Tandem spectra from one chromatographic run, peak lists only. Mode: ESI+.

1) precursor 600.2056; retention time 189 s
```
85.0289	0.043
122.0273	0.210
185.1323	0.048
213.1274	0.639
231.1379	1.000
249.1120	0.766
352.1576	0.125
```

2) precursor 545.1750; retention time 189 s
```
85.0289	0.074
173.0573	0.163
195.0652	0.246
217.0471	0.796
259.0576	0.101
289.0682	0.059
345.0940	0.084
361.0891	1.000
399.1539	0.052
527.1730	0.115
```

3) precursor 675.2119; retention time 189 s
```
265.1103	0.100
297.0994	0.057
327.1606	0.053
387.1816	0.200
391.1238	0.047
450.1362	0.086
451.1433	1.000
625.1745	0.088
675.2120	0.677
```

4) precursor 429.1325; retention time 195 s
```
186.1357	0.092
198.1038	0.066
199.1072	0.121
202.1306	0.094
213.1273	0.436
214.1306	1.000
231.1377	0.251
232.1411	0.554
249.1482	0.315
250.1516	0.686
```

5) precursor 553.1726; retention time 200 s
```
140.0686	0.049
177.0549	0.057
195.0651	0.073
229.1229	0.072
251.1047	0.359
373.1082	0.421
391.1179	0.129
431.1670	0.062
535.1650	0.058
553.1707	1.000
```

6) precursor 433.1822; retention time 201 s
```
169.0240	0.035
211.0337	0.053
241.0444	0.085
243.0608	0.028
255.0602	0.539
270.1222	0.039
271.1305	0.039
273.0708	0.626
433.1831	1.000
```

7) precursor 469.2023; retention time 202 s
```
195.0651	0.079
199.1121	0.013
221.1171	0.034
257.1513	0.038
275.1617	0.161
407.2026	0.011
415.1709	0.014
433.1835	0.129
451.1933	0.042
469.2041	1.000
```

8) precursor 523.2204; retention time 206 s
```
163.0753	0.104
181.0497	0.069
251.1041	0.076
289.0525	0.077
299.1273	0.100
437.2142	0.060
461.2181	0.057
479.2254	0.290
505.2062	0.099
523.2173	1.000
```

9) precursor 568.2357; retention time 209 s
```
161.0597	0.133
167.0703	0.679
175.0754	1.000
181.0497	0.140
187.0751	0.097
191.0698	0.096
193.0859	0.561
341.1391	0.172
353.1384	0.108
355.1537	0.079
```

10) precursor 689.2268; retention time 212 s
```
265.1093	0.056
387.1815	0.129
451.1433	1.000
625.1750	0.445
657.2009	0.212
```

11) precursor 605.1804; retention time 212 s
```
181.0495	0.345
195.0650	0.080
213.1282	0.029
217.0470	0.034
231.1377	0.036
319.0802	0.027
361.0889	0.106
379.1000	0.192
529.1660	0.037
605.1836	1.000
```

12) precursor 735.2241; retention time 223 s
```
85.0288	0.064
181.0497	0.117
217.0471	0.245
262.9195	0.031
301.9173	0.032
361.0891	0.230
430.6758	0.030
449.2341	0.031
705.2117	0.077
735.2258	1.000
```

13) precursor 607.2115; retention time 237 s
```
133.0649	0.027
181.0489	0.038
195.0650	0.221
217.0482	0.054
289.0723	0.029
312.9885	0.030
392.1213	0.030
410.1352	0.153
534.8680	0.027
607.2093	1.000
```

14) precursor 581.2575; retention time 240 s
```
203.0526	0.343
255.0843	0.063
401.1936	0.258
403.2078	0.032
581.2569	1.000
```

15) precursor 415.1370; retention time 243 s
```
159.0441	0.283
175.0390	0.074
189.0546	0.209
190.0624	0.110
191.0703	1.000
207.0650	0.113
305.0802	0.047
365.1017	0.164
397.1281	0.229
415.1349	0.072
```

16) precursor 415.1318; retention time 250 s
```
159.0440	0.298
175.0389	0.048
189.0545	0.161
190.0623	0.077
191.0701	1.000
207.0650	0.057
365.1017	0.150
397.1279	0.215
```

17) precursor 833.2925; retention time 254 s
```
175.0366	1.000
205.0470	0.082
439.1374	0.045
453.1523	0.105
833.2975	0.649
```

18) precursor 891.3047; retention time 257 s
```
205.0472	1.000
229.0473	0.145
405.0962	0.044
439.1345	0.076
455.1305	0.074
457.1388	0.064
550.1611	0.042
775.5237	0.048
891.3008	0.110
```

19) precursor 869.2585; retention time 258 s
```
181.0499	0.101
197.0210	0.204
198.0289	0.107
229.0474	1.000
231.0633	0.215
373.0675	0.394
405.0938	0.597
423.1043	0.099
437.1215	0.935
455.1306	0.677
```

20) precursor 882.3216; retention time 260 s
```
159.0437	0.127
189.0544	0.167
191.0702	0.826
365.1015	0.236
397.1281	1.000
415.1381	0.660
```

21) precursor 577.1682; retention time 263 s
```
143.0471	0.071
191.0707	0.056
192.0392	0.621
202.0600	1.000
205.0474	0.165
229.0475	0.085
343.1169	0.043
371.1107	0.064
398.0975	0.104
577.1643	0.162
```

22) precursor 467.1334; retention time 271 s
```
197.0211	0.214
198.0288	0.919
202.0600	0.114
229.0472	1.000
261.0732	0.335
359.0887	0.116
391.1153	0.104
407.1107	0.126
435.1056	0.245
439.1376	0.160
```

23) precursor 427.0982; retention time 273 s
```
133.0285	0.188
161.0233	0.909
165.0545	0.155
193.0496	1.000
205.0492	0.167
207.0650	0.425
221.0442	0.226
351.0862	0.157
367.0808	0.335
395.0721	0.162
```

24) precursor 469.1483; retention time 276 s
```
198.0286	0.166
213.0523	0.164
217.0835	0.270
229.0471	0.428
231.0630	0.171
245.0783	1.000
405.0932	0.165
437.1212	0.295
451.1364	0.228
469.1488	0.542
```

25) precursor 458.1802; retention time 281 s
```
81.0705	0.046
123.1173	0.050
175.0390	0.134
193.0498	0.116
207.0654	0.299
221.0957	0.103
249.0899	0.082
277.0861	0.100
309.1120	0.707
337.1070	1.000
```

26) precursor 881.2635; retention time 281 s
```
198.0289	0.046
229.0472	1.000
245.0783	0.190
391.1153	0.273
395.1466	0.047
419.1106	0.063
423.1417	0.071
437.1201	0.144
451.1364	0.315
469.1485	0.269
```

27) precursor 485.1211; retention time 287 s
```
231.0966	0.122
245.0208	1.000
247.0366	0.218
313.2736	0.265
343.1479	0.071
389.0416	0.128
393.0764	0.090
421.0677	0.555
453.0932	0.661
467.1091	0.094
```

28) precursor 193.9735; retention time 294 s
```
106.0732	0.040
107.0496	0.083
130.0168	0.100
135.0441	1.000
148.0476	0.058
152.9467	0.046
171.0141	0.070
```

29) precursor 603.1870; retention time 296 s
```
131.0496	0.050
159.0441	0.481
189.0548	0.093
191.0703	1.000
207.0662	0.040
603.1865	0.466
```

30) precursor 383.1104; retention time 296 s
```
235.0747	0.204
263.0704	0.279
291.0643	0.242
295.0967	0.112
319.0603	0.512
323.0915	0.195
337.0707	0.250
351.0861	1.000
365.1021	0.303
383.1122	0.304
```

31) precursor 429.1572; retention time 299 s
```
159.0441	0.283
175.0389	0.066
189.0546	0.248
190.0624	0.259
191.0702	1.000
205.0495	0.084
207.0652	0.084
221.0807	0.284
365.1013	0.256
397.1277	0.396
```

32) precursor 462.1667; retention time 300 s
```
147.0440	0.084
175.0390	0.223
193.0496	0.213
207.0652	1.000
265.0857	0.042
293.0808	0.041
297.1119	0.052
325.1067	0.067
353.1017	0.099
```

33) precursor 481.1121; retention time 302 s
```
191.0702	0.105
206.0556	0.126
244.0347	0.214
393.0938	0.184
421.0896	0.250
425.1190	0.093
437.1229	0.093
449.0847	0.131
453.1148	0.423
481.1101	1.000
```

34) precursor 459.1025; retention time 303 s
```
207.0650	0.287
208.0683	0.194
221.0185	0.427
253.0441	1.000
303.0629	0.177
325.0447	0.160
335.0876	0.167
363.1199	0.162
391.1147	0.130
427.0762	0.122
```

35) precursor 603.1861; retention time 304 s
```
159.0439	0.272
160.0490	0.049
175.0390	0.054
189.0547	0.090
191.0701	1.000
192.0738	0.340
193.0761	0.133
207.0638	0.070
365.1031	0.094
603.1815	0.100
```

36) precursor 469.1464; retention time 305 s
```
197.0209	0.172
229.0470	1.000
231.0640	0.166
245.0785	0.130
373.0680	0.145
381.1581	0.209
393.1212	0.299
405.0932	0.225
425.1469	0.426
437.1141	0.746
```

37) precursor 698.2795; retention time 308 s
```
147.0443	0.127
161.0596	0.233
199.0752	0.594
261.0914	0.206
289.0861	0.465
291.1012	0.209
293.1173	0.200
321.1121	1.000
381.1327	0.377
451.1518	0.140
```

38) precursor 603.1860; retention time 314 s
```
175.0393	0.421
179.0699	0.333
191.0705	0.890
193.0493	0.367
207.0654	0.550
289.0859	0.728
305.0803	0.354
333.0754	0.302
337.1075	0.360
365.1010	1.000
```

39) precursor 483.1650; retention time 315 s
```
184.0738	0.143
213.0523	0.164
217.0830	0.359
245.0779	1.000
391.1159	0.247
395.1463	0.124
419.1101	0.171
423.1425	0.212
451.1364	0.461
483.1699	0.295
```

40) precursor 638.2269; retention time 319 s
```
149.0594	0.257
175.0390	0.060
177.0546	1.000
191.0703	0.769
207.0651	0.169
209.0809	0.396
289.0867	0.075
333.0762	0.067
337.1078	0.067
365.1017	0.281
```

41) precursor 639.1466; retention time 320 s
```
177.0551	0.066
227.0314	0.553
228.0392	0.826
229.0472	1.000
433.0898	0.141
```

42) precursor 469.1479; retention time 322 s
```
197.0211	0.207
198.0290	0.178
229.0471	1.000
231.0620	0.208
245.0781	0.335
373.0678	0.178
405.0938	0.303
437.1193	0.357
451.1356	0.173
469.1474	0.183
```

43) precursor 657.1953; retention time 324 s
```
197.0209	0.359
213.0512	0.222
217.0836	0.500
229.0466	0.526
245.0781	1.000
419.1090	0.124
433.0876	0.184
435.1061	0.203
451.1396	0.106
657.1944	0.592
```

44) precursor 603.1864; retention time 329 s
```
159.0440	0.230
189.0547	0.207
191.0703	1.000
365.1022	0.181
397.1277	0.135
603.1862	0.044
```

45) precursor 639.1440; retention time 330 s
```
177.0546	0.160
191.0703	0.129
192.0738	0.050
227.0314	0.596
228.0392	0.874
229.0471	1.000
366.1060	0.090
375.0833	0.061
433.0887	0.203
434.0979	0.120
```

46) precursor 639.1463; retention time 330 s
```
227.0314	0.642
228.0392	0.831
229.0470	1.000
433.0890	0.223
434.0973	0.122
```

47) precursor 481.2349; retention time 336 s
```
240.1118	0.184
251.1054	0.026
252.1120	0.434
264.1123	0.267
481.2349	1.000
```

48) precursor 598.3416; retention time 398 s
```
98.8611	0.055
355.1620	0.069
451.2902	0.064
493.2985	0.243
511.3090	1.000
529.3196	0.630
547.3317	0.216
552.3367	0.114
557.3182	0.305
598.3400	0.075
```

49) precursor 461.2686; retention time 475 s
```
159.1168	0.270
173.1326	0.372
175.1117	1.000
187.1118	0.707
201.1274	0.632
211.1116	0.288
229.1223	0.978
415.2630	0.277
443.2576	0.372
461.2663	0.787
```

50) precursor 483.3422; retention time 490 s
```
123.0424	0.047
165.0887	1.000
337.2516	0.076
365.2841	0.058
366.2893	0.121
395.2923	0.106
396.3011	0.136
409.3112	0.048
465.3333	0.336
483.3385	0.446
```

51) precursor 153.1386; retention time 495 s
```
79.9968	0.013
89.0025	0.163
98.0078	0.038
100.0147	0.015
101.0119	0.027
112.0183	0.055
117.9598	0.059
135.9701	0.030
140.9752	0.018
153.1387	1.000
```

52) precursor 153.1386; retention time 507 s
```
79.9972	0.011
89.0025	0.138
98.0078	0.030
100.0139	0.009
101.0116	0.024
112.0183	0.035
117.9598	0.057
135.9703	0.028
140.9756	0.016
153.1387	1.000
```

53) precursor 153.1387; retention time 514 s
```
89.0025	0.115
98.0077	0.030
100.0143	0.011
101.0119	0.017
112.0182	0.033
112.0872	0.009
117.9598	0.048
135.9702	0.025
140.9756	0.012
153.1386	1.000
```

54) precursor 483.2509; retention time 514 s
```
240.2329	0.124
253.1197	1.000
483.2521	0.109
```

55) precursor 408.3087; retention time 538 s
```
81.0191	0.784
94.0268	0.396
108.0424	0.148
164.1046	0.185
178.1203	0.191
192.1355	0.135
206.1514	0.143
221.1750	0.273
250.1777	1.000
266.1725	0.266
```

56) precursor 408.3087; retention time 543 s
```
81.0191	0.771
94.0271	0.320
136.0735	0.118
150.0891	0.181
164.1042	0.212
178.1204	0.152
206.1519	0.141
221.1754	0.279
250.1776	1.000
266.1725	0.238
```

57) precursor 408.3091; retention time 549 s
```
81.0191	0.937
94.0268	0.374
150.0891	0.178
164.1048	0.154
178.1206	0.224
192.1360	0.137
206.1515	0.126
221.1749	0.277
250.1777	1.000
266.1725	0.221
```

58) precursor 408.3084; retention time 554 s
```
81.0191	0.911
94.0269	0.371
150.0887	0.186
164.1046	0.171
178.1201	0.200
192.1358	0.156
206.1515	0.159
221.1747	0.268
250.1773	1.000
266.1729	0.126
```

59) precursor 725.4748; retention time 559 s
```
253.1189	0.426
309.8737	0.095
492.1546	0.059
495.3448	1.000
541.2986	0.059
604.4915	0.056
643.4846	0.068
646.9698	0.055
691.6044	0.053
725.4751	0.681
```

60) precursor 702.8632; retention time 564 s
```
90.9771	0.424
158.9640	0.554
226.9514	1.000
362.9266	0.144
```

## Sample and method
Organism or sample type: Stachytarpheta cayennensis
MS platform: Q Exactive
Preparation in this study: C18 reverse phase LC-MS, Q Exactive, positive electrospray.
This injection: material: plant; extract: methanol-water (4:1); latitude and longitude as deposited: 21.62 N, 158.02 W; method: C18 reverse phase, positive mode, Q Exactive
Project: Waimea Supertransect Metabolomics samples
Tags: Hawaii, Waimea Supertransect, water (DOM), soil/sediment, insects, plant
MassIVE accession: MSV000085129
